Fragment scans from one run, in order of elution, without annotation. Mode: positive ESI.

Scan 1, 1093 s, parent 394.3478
mz|Abund
95.1130|81
125.1353|82
134.1196|75
137.1461|76
323.3817|289
334.2930|133
336.3715|81
337.3362|137
376.4121|1000
377.3711|175

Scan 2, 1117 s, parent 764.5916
mz|Abund
95.0856|23
104.1073|175
184.0741|1000
262.2537|153
265.2546|21
280.2656|24
339.2909|79
623.5055|167
746.5492|30

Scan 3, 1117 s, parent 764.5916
mz|Abund
184.0417|116
262.3140|49
584.6121|74
602.6821|39
623.4919|1000
706.6094|50
746.5950|137

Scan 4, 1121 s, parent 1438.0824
mz|Abund
704.6241|119
705.8219|151
706.5790|723
720.5172|121
732.5103|1000
733.5604|182
746.5970|117
915.5780|162
916.6168|231
917.6420|184

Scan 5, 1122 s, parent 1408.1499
mz|Abund
702.9785|100
703.6696|920
704.6182|1000
705.6439|362
717.8029|44
718.5906|32
885.6259|75
886.6544|699
887.6530|866
888.7352|224

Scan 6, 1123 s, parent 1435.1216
mz|Abund
702.2916|24
703.5155|528
717.6542|26
732.5323|829
746.5394|104
914.4613|95
915.5588|1000

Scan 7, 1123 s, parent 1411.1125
mz|Abund
704.7563|53
706.4639|1000
707.5367|377
708.6092|70
720.5702|106
721.5636|47
889.6952|79
890.7010|88
891.5665|96
892.5503|75

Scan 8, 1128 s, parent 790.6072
mz|Abund
184.0488|1000
390.4148|25
506.4142|24
524.4196|79
604.3207|25
605.6754|108
610.6862|61
628.6824|62
649.4996|595
772.7922|77

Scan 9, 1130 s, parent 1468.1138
mz|Abund
732.7954|498
733.6678|934
734.6018|1000
735.5775|490
746.5874|58
747.6376|134
748.6329|149
749.6060|71
917.6940|64
1408.0237|70

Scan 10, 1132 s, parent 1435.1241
mz|Abund
702.4860|195
703.5754|574
732.4802|896
733.5778|48
746.5627|113
914.0541|27
915.5111|1000

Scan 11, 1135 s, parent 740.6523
mz|Abund
183.9790|1000
185.0170|210
186.0102|67
599.6032|61
721.6169|111
722.7681|107

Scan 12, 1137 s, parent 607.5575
mz|Abund
247.2822|150
249.2411|187
265.2221|824
266.2574|1000
267.2250|630
268.2551|314
322.2933|191
323.3205|197
532.6072|106
533.6977|280

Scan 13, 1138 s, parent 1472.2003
mz|Abund
732.5870|736
733.6088|719
734.6113|104
738.6318|580
739.6817|549
740.6863|129
746.6571|93
915.5645|932
916.6288|1000
917.6361|202

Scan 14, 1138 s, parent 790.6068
mz|Abund
184.0645|494
524.4620|22
591.6425|47
604.7905|31
605.5789|285
610.6011|23
649.5295|1000
772.7444|129

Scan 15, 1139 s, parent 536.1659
mz|Abund
149.0455|467
167.0562|134
221.0854|101
223.0646|115
281.0523|621
299.0630|1000
341.0193|93
344.9780|187
359.0300|152
415.0385|521

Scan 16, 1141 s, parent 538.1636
mz|Abund
149.0455|669
167.0563|209
281.0523|477
282.0531|212
283.0499|583
299.0630|773
300.0637|349
301.0607|1000
346.9758|239
417.0368|852

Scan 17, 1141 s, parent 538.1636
mz|Abund
281.0413|134
282.0266|61
283.0335|174
504.9800|457
520.9634|1000

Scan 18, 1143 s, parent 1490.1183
mz|Abund
732.5480|989
733.4265|26
746.6787|123
757.9702|112
758.5995|1000
772.5539|158
915.6729|41
941.6476|81
1431.0405|39

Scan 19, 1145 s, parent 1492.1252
mz|Abund
732.6149|831
733.5732|863
734.5837|127
746.6273|127
747.6053|140
758.5343|955
759.5846|1000
760.6489|184
772.5431|138
773.5942|157

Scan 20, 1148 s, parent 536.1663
mz|Abund
149.0454|509
167.0561|151
221.0853|112
223.0645|97
281.0521|619
299.0628|1000
341.0193|92
344.9778|258
359.0299|143
415.0381|370

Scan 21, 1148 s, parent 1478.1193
mz|Abund
719.3024|32
720.5352|803
734.0597|33
734.6678|81
758.5386|1000
759.3452|23
772.6065|104
903.4896|44
941.4072|56
1419.2035|28

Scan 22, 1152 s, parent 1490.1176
mz|Abund
731.9655|110
732.6012|889
746.5276|137
757.2681|31
758.5509|1000
772.5962|156
817.6940|21
915.7047|52
941.5444|61
1431.1091|49

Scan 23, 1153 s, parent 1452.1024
mz|Abund
719.3269|28
720.5409|975
732.5438|1000
733.4577|46
734.5643|126
746.6125|114
903.4795|54
915.5824|64
1392.3585|26
1393.0771|45

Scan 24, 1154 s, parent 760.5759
mz|Abund
184.0760|1000
185.0533|259
186.0566|103

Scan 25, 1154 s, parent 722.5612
mz|Abund
184.0674|1000
185.0502|206
186.0582|47
266.2903|21
359.2424|245
364.2621|697
704.4789|106

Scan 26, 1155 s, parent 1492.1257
mz|Abund
732.5670|900
733.6059|880
734.6219|138
746.5934|126
747.6300|142
758.5630|904
759.5850|1000
760.6129|201
772.6044|158
773.6074|141

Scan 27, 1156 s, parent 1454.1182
mz|Abund
719.9593|97
720.6123|802
721.5723|908
722.5665|152
732.5762|903
733.5768|1000
734.5878|264
735.6089|113
746.6354|110
747.5844|123

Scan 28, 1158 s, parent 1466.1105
mz|Abund
720.5730|31
732.5875|1000
733.6117|958
734.6025|167
746.5943|184
747.6204|148
915.1799|25
915.8044|41
916.6522|58
1405.9874|52

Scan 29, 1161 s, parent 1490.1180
mz|Abund
730.4836|23
731.7026|90
732.5863|835
746.6125|112
758.5200|1000
772.5026|123
915.4883|52
941.6218|38
1430.4559|26
1431.2413|47

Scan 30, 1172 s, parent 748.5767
mz|Abund
184.0509|1000
185.0545|199
186.0271|30
359.2488|34
390.3068|136
730.7141|23

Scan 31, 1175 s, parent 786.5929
mz|Abund
184.0131|1000
185.0598|278
186.0380|105

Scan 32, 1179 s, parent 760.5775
mz|Abund
184.0323|1000
185.0201|272
186.0580|108

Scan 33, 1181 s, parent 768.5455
mz|Abund
183.9661|69
585.5929|54
625.5599|91
626.6111|159
627.5381|1000
708.8899|31
709.5018|221

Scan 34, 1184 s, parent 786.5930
mz|Abund
184.0329|1000
185.0418|252
186.0781|121
768.7181|23

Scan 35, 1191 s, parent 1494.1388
mz|Abund
746.6143|1000
747.6046|953
748.5923|169
760.6323|146
761.6189|140
762.6741|22
929.5992|52
930.6626|70
1434.0044|48

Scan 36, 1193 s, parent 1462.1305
mz|Abund
716.5387|1000
717.6343|27
730.5228|126
745.7756|96
746.6125|974
747.5550|24
760.5680|144
899.4358|54
929.6250|84
1402.9568|58

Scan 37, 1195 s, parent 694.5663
mz|Abund
184.0743|1000
185.0779|263
186.0787|100

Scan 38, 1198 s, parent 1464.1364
mz|Abund
692.5399|1000
716.5748|574
717.5938|651
718.6013|462
746.6466|924
747.6036|725
760.5356|153
772.5665|858
786.7271|157
1172.9509|132

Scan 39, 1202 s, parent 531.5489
mz|Abund
184.0638|67
184.0794|90
237.0080|48
259.3141|151
271.3136|1000
289.3226|210
301.0500|48
306.7989|48
347.9253|49
527.2463|63

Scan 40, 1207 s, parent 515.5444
mz|Abund
259.3138|70
260.3173|122
261.3206|63
271.3140|529
272.3174|1000
273.3207|571
289.3249|113
290.3280|242
291.3311|133
515.5469|58

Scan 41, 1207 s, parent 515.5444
mz|Abund
271.3383|598
272.3293|999
273.2993|540
289.3244|69
290.3174|130
484.7211|59
485.5768|184
495.6806|56
496.7825|268
497.5776|1000

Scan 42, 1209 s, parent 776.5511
mz|Abund
184.0792|38
293.2994|28
385.2925|184
386.3193|383
387.3036|237
390.2574|678
391.2875|1000
392.2935|487
635.6637|39
758.5392|306

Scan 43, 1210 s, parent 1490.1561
mz|Abund
716.5234|78
717.6681|172
718.5966|1000
732.6079|110
772.5058|800
773.4341|101
786.6190|153
901.6401|33
955.7166|107
1431.0535|54

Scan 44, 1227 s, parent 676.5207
mz|Abund
95.0858|43
266.2858|51
267.2890|79
311.2597|616
312.2632|1000
313.2661|624
364.2636|72
365.2658|134
366.2698|81
535.5102|77

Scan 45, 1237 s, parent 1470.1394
mz|Abund
734.6213|1000
735.6230|926
736.6030|156
748.0049|21
748.6685|118
749.6115|141
750.6315|25
917.5725|67
918.6378|69
1410.0890|41

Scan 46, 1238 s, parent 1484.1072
mz|Abund
734.6465|1000
735.7144|957
736.4243|165
748.5288|217
760.6243|137
761.5928|245
764.9210|163
990.8822|146
1104.4896|240
1113.3633|164

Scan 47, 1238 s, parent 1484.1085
mz|Abund
734.5828|1000
735.7411|129
736.6841|46
747.6440|54
748.3358|64
748.9978|49
749.7297|149
758.8824|56
1117.2906|67
1424.5906|69

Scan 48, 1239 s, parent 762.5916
mz|Abund
184.0167|1000
185.0179|217
186.0127|83
378.2041|201
385.3073|70
744.5736|38

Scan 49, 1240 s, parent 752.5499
mz|Abund
364.2623|898
365.2780|1000
366.2641|412
387.2973|354
388.2864|528
389.3124|296
390.3059|451
391.2831|529
733.5459|436
734.5933|378

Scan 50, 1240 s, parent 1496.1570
mz|Abund
734.6204|958
735.6252|906
736.6297|155
748.6096|130
749.6501|137
760.6085|1000
761.6219|967
762.6001|193
774.6332|150
775.6616|144

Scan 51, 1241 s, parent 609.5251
mz|Abund
199.1288|60
269.3042|107
277.3087|61
279.2956|1000
285.2825|79
305.3389|218
311.0762|123
355.1657|108
517.6049|64
591.5577|436

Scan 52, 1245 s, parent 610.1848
mz|Abund
149.0455|175
221.0853|232
222.0860|147
239.0960|168
285.0110|219
286.0114|150
299.0630|171
300.0635|156
355.0715|680
356.0721|1000

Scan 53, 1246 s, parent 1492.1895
mz|Abund
730.7264|93
731.6509|574
732.6283|238
760.0308|126
760.6592|774
761.5942|317
774.6234|121
943.0002|186
943.6719|1000
944.6317|363

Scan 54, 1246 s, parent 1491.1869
mz|Abund
730.7448|172
731.6677|578
745.7318|34
760.5958|1000
761.7257|34
774.6818|94
914.7598|24
942.0975|24
943.0333|232
943.7218|975

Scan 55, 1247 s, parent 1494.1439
mz|Abund
733.7472|159
734.6254|864
735.5922|242
748.5770|132
760.6012|1000
761.6183|339
774.6505|152
943.6550|91
944.6584|92
945.6676|99

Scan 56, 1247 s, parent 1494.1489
mz|Abund
731.5870|183
732.6455|265
733.7506|205
734.5883|633
760.5222|1000
761.6097|472
762.7039|188
943.7939|288
944.7075|384
945.6682|385

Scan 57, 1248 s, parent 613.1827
mz|Abund
149.0456|309
221.0854|286
222.0867|244
285.0109|267
286.0114|279
287.0085|357
355.0714|313
356.0723|731
357.0694|895
358.0699|1000

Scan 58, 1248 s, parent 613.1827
mz|Abund
222.1125|73
281.1410|62
282.1159|63
283.0731|52
355.0473|407
356.0839|812
357.0895|1000
358.0634|944
374.1190|62
580.1221|107

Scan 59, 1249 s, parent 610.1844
mz|Abund
149.0455|223
221.0853|314
239.0960|217
281.0522|167
285.0109|381
299.0630|271
355.0715|1000
400.9862|154
415.0385|100
418.9972|101

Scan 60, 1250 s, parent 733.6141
mz|Abund
184.0740|1000
185.0780|231
186.0782|115

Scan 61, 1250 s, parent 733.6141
mz|Abund
184.0105|1000
185.0920|238
186.1483|134
714.6476|55
715.7984|112

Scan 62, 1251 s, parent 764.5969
mz|Abund
184.0743|1000
185.0779|465
186.0788|513
187.0821|109
188.0827|20
764.6021|39

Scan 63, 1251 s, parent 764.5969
mz|Abund
184.0509|1000
185.0386|530
186.0254|514
187.0353|169
188.1022|22

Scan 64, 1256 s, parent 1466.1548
mz|Abund
705.2820|49
706.5703|1000
719.9484|26
720.6840|84
760.5813|646
774.5886|134
889.4874|32
943.5168|131
1407.1495|46

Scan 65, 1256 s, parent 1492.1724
mz|Abund
706.5509|1000
730.6013|158
731.6527|233
732.6431|251
760.6400|407
761.6288|189
786.5682|884
800.6786|151
943.5616|195
969.7153|125

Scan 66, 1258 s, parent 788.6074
mz|Abund
184.0217|1000
185.0206|306
186.0263|111

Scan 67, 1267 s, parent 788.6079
mz|Abund
184.0240|1000
185.0489|236
186.0292|110

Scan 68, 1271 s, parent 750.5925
mz|Abund
184.0160|1000
185.0121|221
186.0345|40
359.2228|144
392.2708|457
732.5483|71

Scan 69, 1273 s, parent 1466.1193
mz|Abund
578.6915|97
605.6041|116
717.8932|82
718.6377|250
732.6783|185
733.7972|186
745.5541|112
746.8503|67
747.7523|110
748.6168|1000

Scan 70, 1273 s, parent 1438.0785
mz|Abund
577.5226|617
578.5251|1000
579.5298|327
623.5876|56
715.7751|57
758.9867|55
1039.0900|61
1079.5251|55
1097.9846|59
1294.3440|59

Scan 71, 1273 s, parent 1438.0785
mz|Abund
577.4739|805
578.5170|1000
579.6487|416
717.2622|53
717.9189|178
718.5679|420
719.5522|633
720.5531|332

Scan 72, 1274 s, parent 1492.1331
mz|Abund
718.5970|584
732.5147|828
733.7677|249
744.6981|583
745.8102|185
748.7524|425
760.5312|181
761.7045|203
774.7719|1000
775.7375|497

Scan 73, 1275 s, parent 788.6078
mz|Abund
184.0392|1000
185.0537|275
186.0269|109

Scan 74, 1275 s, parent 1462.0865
mz|Abund
95.0854|48
109.1010|33
239.2368|44
265.2532|106
308.2935|53
339.2897|50
577.5211|975
603.5367|1000
813.3781|26
1187.0836|22

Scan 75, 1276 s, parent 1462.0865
mz|Abund
577.5095|700
603.5403|1000
604.2609|20
717.1591|36
718.4170|468
743.2685|84
744.4528|644

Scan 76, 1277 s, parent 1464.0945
mz|Abund
577.5898|531
578.5918|632
579.6519|295
603.5867|666
604.5905|1000
605.5514|449
718.6132|249
719.5702|337
744.4517|328
745.4841|630

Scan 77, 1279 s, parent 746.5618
mz|Abund
109.1019|22
184.0741|679
185.0778|59
265.2533|44
266.2572|48
267.2602|23
309.3001|20
603.5362|92
604.5404|115
605.5436|1000

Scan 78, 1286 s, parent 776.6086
mz|Abund
184.0744|1000
185.0780|249
186.0788|107

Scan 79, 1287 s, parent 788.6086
mz|Abund
184.0268|1000
185.0211|270
186.0255|102
770.8376|34

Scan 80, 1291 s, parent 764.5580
mz|Abund
184.0457|77
280.2952|36
361.2795|24
377.6643|47
378.2854|1000
387.2746|519
404.3130|95
406.3408|22
623.5573|21
746.5414|178

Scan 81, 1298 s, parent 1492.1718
mz|Abund
718.5193|841
732.5385|105
744.7347|107
745.6901|149
746.6552|166
747.7087|82
748.6415|67
774.5719|1000
788.5934|155
957.5314|95

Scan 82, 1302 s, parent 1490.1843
mz|Abund
720.6693|46
744.6245|1000
745.6498|945
746.6115|263
758.6643|134
759.6392|149
770.7631|48
927.6659|79
928.6317|96
1430.2327|38

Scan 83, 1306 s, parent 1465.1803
mz|Abund
720.6049|1000
721.6307|318
734.5557|150
744.5564|212
745.6550|273
746.6500|798
759.6306|59
760.6393|108
903.7803|56
929.6014|71

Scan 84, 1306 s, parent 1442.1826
mz|Abund
720.6156|1000
721.6613|974
722.6554|189
734.6274|152
735.6577|146
736.6427|36
903.7588|73
904.6686|102
905.7588|24
1382.0404|72

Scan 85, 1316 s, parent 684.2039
mz|Abund
149.0455|270
221.0853|354
225.0439|294
239.0960|226
285.0110|190
299.0630|186
341.0193|573
355.0716|664
359.0300|1000
429.0906|437

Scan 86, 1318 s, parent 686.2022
mz|Abund
149.0456|434
221.0855|445
341.0193|472
343.0175|520
355.0718|558
357.0699|636
359.0305|836
360.0308|489
361.0281|1000
431.0891|516

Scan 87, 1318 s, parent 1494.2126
mz|Abund
746.0605|119
746.6803|873
747.6227|1000
748.6707|201
760.5798|152
761.6541|173
762.7157|26
929.5533|72
930.7089|99
1434.1833|43

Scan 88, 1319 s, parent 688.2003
mz|Abund
149.0455|367
343.0170|567
357.0693|688
359.0287|324
360.0307|343
361.0275|1000
362.0280|451
363.0259|446
431.0886|389
433.0862|348

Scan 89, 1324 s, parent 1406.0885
mz|Abund
339.3062|220
364.3149|542
365.3680|275
562.7462|310
701.7806|116
702.6694|1000
703.5551|1000
704.5656|488
925.7815|289
926.8900|376

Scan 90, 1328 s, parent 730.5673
mz|Abund
184.0742|49
292.3017|49
293.3045|59
339.2909|622
340.2943|1000
341.2972|580
390.2784|77
391.2820|160
392.2850|97
712.5586|34

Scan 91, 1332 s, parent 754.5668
mz|Abund
361.2917|162
362.2973|277
363.2629|189
390.3783|37
392.3036|676
393.3243|1000
394.2965|566
613.6519|59
736.5379|366

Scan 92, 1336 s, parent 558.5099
mz|Abund
198.1089|22
285.2351|676
313.2487|684
498.3086|22
522.3000|34
523.5561|1000
540.4777|343
541.4400|363

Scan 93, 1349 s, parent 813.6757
mz|Abund
184.0408|1000
185.0872|278
186.0820|74
754.0864|73
754.9336|36
795.7247|340
796.7292|56

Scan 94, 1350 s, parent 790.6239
mz|Abund
184.0325|1000
185.0356|280
186.0231|108
406.3179|80

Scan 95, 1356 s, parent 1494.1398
mz|Abund
95.0854|67
109.1011|37
184.0739|153
265.2502|53
605.5535|616
606.5570|1000
607.5597|414
920.0947|38
971.7141|36
1212.3352|48

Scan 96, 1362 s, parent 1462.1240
mz|Abund
378.2279|83
392.3178|29
575.5502|42
605.5197|1000
606.1536|23
715.6286|92
716.6669|278
745.4901|113
746.4969|599
982.8870|80

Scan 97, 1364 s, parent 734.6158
mz|Abund
184.0154|133
313.2977|27
537.6178|89
555.4422|148
593.5714|1000
594.2957|29
715.7986|26
716.6751|62

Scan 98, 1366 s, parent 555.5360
mz|Abund
255.1768|32
313.3011|144
350.3436|29
373.2176|28
389.2503|26
467.3098|33
480.7990|27
495.4580|46
537.4855|1000
538.4074|162

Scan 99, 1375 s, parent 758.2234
mz|Abund
149.0458|579
221.0858|367
225.0443|296
239.0965|255
281.0528|607
299.0636|1000
341.0200|414
355.0722|448
359.0307|707
415.0393|544

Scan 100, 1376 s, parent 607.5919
mz|Abund
341.3154|22
342.2872|64
343.3488|42
495.3230|139
551.2500|1000
571.4902|23
572.5649|54
589.6432|166
590.6744|31

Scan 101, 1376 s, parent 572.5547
mz|Abund
225.2072|523
226.1894|405
254.2793|254
255.2850|227
272.2770|968
273.2710|1000
299.2854|225
300.2557|223
328.3147|143
329.3243|156

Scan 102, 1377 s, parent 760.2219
mz|Abund
149.0456|579
281.0525|521
299.0632|1000
301.0609|518
355.0721|381
357.0699|414
359.0305|515
361.0286|404
415.0389|435
417.0368|547

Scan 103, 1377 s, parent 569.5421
mz|Abund
123.1075|66
135.0594|112
149.1059|66
207.2240|63
225.1654|596
254.2698|264
271.3098|245
272.2892|1000
299.2259|119
328.3374|132

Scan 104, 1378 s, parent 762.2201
mz|Abund
281.0453|751
282.0355|541
283.0528|1000
431.1161|460
432.0984|311
433.0998|280
505.1457|834
506.1761|433
507.1245|756
620.6440|311

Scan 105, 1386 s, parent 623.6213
mz|Abund
419.4427|40
456.4062|32
511.2877|124
565.5775|1000
567.1603|712
567.9133|49
574.0564|34
587.6425|33
605.5900|323
606.4738|53

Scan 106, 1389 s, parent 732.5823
mz|Abund
364.2505|862
365.2770|1000
366.2747|394
367.3349|259
368.3565|384
369.3266|221
392.3583|41
393.3022|74
713.6105|287
714.5946|316

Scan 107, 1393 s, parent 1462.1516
mz|Abund
364.2617|122
367.3970|103
392.3395|271
393.3813|96
589.6293|124
730.5137|421
731.6124|1000
732.5816|382
953.4852|118
981.3334|95

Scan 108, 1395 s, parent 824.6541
mz|Abund
184.0148|1000
538.5233|20
683.6224|883
684.3544|29
764.7133|25
765.5610|41
805.9622|36
806.7866|73

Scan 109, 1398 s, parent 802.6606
mz|Abund
184.0045|1000
185.0630|249
186.0244|87
442.2578|29
661.7220|29
742.7791|28
759.5470|225
783.5771|35
784.7637|100

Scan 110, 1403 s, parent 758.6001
mz|Abund
364.2954|885
365.2981|1000
366.3063|497
391.3114|219
393.3626|324
394.3408|551
395.3759|413
617.6427|721
739.7834|184
740.6703|754

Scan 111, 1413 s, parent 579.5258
mz|Abund
239.2058|539
240.2107|384
247.2256|247
248.2432|239
265.2385|1000
266.2212|969
313.2821|262
314.2848|289
321.2883|157
322.2996|195

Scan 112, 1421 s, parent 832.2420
mz|Abund
221.0817|46
266.9653|112
281.0475|262
341.0103|62
355.0701|1000
415.0795|34
429.0655|117
503.0284|149
576.9769|42
814.9513|32

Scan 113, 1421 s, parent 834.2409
mz|Abund
149.0454|458
221.0852|516
239.0958|330
281.0521|320
299.0628|578
301.0602|259
355.0712|1000
356.0720|501
357.0695|696
359.0299|271

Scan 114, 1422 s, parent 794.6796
mz|Abund
252.2698|122
253.2733|110
264.2699|1000
265.2732|985
266.2764|288
282.2805|116
283.2839|114
614.6185|55
616.6329|69
632.6271|48

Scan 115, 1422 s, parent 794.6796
mz|Abund
264.2794|456
265.2747|466
266.2622|117
612.6097|180
613.6665|395
614.6357|1000
615.6695|76
616.6906|160
631.6351|125
632.6253|311

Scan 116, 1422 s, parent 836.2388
mz|Abund
149.0457|452
221.0854|448
239.0963|289
299.0633|410
301.0612|416
355.0717|511
356.0720|477
357.0696|1000
358.0703|380
652.6021|382

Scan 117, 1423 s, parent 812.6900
mz|Abund
184.0379|243
330.3337|92
614.6295|82
632.7424|108
671.6748|730
752.8181|101
768.9386|136
794.1300|283
794.8198|1000
795.6793|182

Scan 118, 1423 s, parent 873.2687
mz|Abund
120.9669|472
164.0093|767
184.0742|912
289.3315|135
502.8945|137
610.1990|134
709.6201|281
731.5941|1000
732.6042|692
854.8547|462

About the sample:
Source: Homo sapiens
Mass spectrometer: LTQ Orbitrap Velos
Preparation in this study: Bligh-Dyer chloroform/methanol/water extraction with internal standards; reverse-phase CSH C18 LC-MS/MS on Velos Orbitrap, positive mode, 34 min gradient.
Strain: HEK293T-ACE2
Treatment: mock infection
Time: 24 h
Material: cells
Study: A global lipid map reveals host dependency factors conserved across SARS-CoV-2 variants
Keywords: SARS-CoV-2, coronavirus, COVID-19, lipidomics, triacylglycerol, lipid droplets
